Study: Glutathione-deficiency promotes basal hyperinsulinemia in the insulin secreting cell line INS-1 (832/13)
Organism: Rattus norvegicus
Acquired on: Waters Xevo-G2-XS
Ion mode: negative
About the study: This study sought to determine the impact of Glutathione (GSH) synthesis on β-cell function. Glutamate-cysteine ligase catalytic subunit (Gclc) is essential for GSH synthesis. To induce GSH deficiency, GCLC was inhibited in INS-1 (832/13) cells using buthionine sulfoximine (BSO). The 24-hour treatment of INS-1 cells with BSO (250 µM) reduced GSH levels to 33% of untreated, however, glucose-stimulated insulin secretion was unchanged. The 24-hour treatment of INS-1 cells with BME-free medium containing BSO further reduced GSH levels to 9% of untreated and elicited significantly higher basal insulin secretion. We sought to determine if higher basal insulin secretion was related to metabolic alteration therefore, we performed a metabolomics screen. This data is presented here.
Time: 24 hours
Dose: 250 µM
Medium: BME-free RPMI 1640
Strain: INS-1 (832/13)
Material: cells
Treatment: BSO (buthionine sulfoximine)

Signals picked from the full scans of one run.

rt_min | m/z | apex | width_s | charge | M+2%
4.87 | 320.093 | 7.8e3 | 3 | - | -
4.88 | 513.376 | 8.6e3 | 4 | - | -
4.89 | 475.411 | 5.3e4 | 3 | 1 | -
4.89 | 207.081 | 5.0e4 | 3 | 1 | 5
4.89 | 193.064 | 4.5e4 | 3 | 1 | 5
4.89 | 235.077 | 3.4e4 | 4 | 1 | -
4.89 | 475.589 | 1.8e4 | 3 | - | -
4.89 | 475.693 | 8.3e3 | 3 | - | -
4.90 | 242.828 | 4.1e4 | 2 | - | -
4.90 | 235.074 | 3.7e4 | 4 | 1 | -
4.90 | 106.979 | 7.9e3 | 4 | 1 | 6
4.90 | 191.048 | 4.8e3 | 4 | 1 | -
4.90 | 79.956 | 3.3e4 | 4 | - | -
4.90 | 177.033 | 6.6e3 | 4 | - | -
4.93 | 128.034 | 1.4e4 | 2 | 1 | -
4.94 | 519.152 | 1.7e4 | 1 | 1 | -
4.94 | 757.531 | 1.5e4 | 1 | - | -
4.94 | 130.086 | 1.2e4 | 2 | - | -
4.94 | 499.578 | 1.1e4 | 1 | - | -
4.94 | 212.223 | 6.7e3 | 2 | - | -
4.94 | 563.115 | 5.0e3 | 1 | - | -
4.94 | 322.071 | 7.6e4 | 1 | - | -
4.94 | 307.077 | 4.4e4 | 1 | 1 | -
4.94 | 921.261 | 4.3e4 | 1 | 1 | -
4.94 | 295.048 | 2.3e4 | 1 | - | -
4.94 | 341.076 | 2.2e4 | 2 | - | -
4.94 | 297.047 | 8.4e3 | 1 | - | -
4.94 | 292.140 | 8.2e3 | 3 | - | -
4.94 | 1004.270 | 6.1e3 | 1 | - | -
4.94 | 842.252 | 5.1e3 | 1 | - | -
4.95 | 319.421 | 8.5e4 | 2 | - | -
4.95 | 401.301 | 1.9e4 | 1 | - | -
4.95 | 505.080 | 1.7e4 | 2 | - | -
4.95 | 423.077 | 1.3e4 | 2 | - | -
4.95 | 376.149 | 1.2e4 | 2 | - | -
4.95 | 1013.159 | 8.1e3 | 1 | - | -
4.95 | 134.046 | 8.0e3 | 2 | - | -
4.95 | 257.057 | 7.5e3 | 1 | - | -
4.95 | 360.125 | 6.7e3 | 2 | - | -
4.95 | 198.073 | 6.6e3 | 2 | - | -
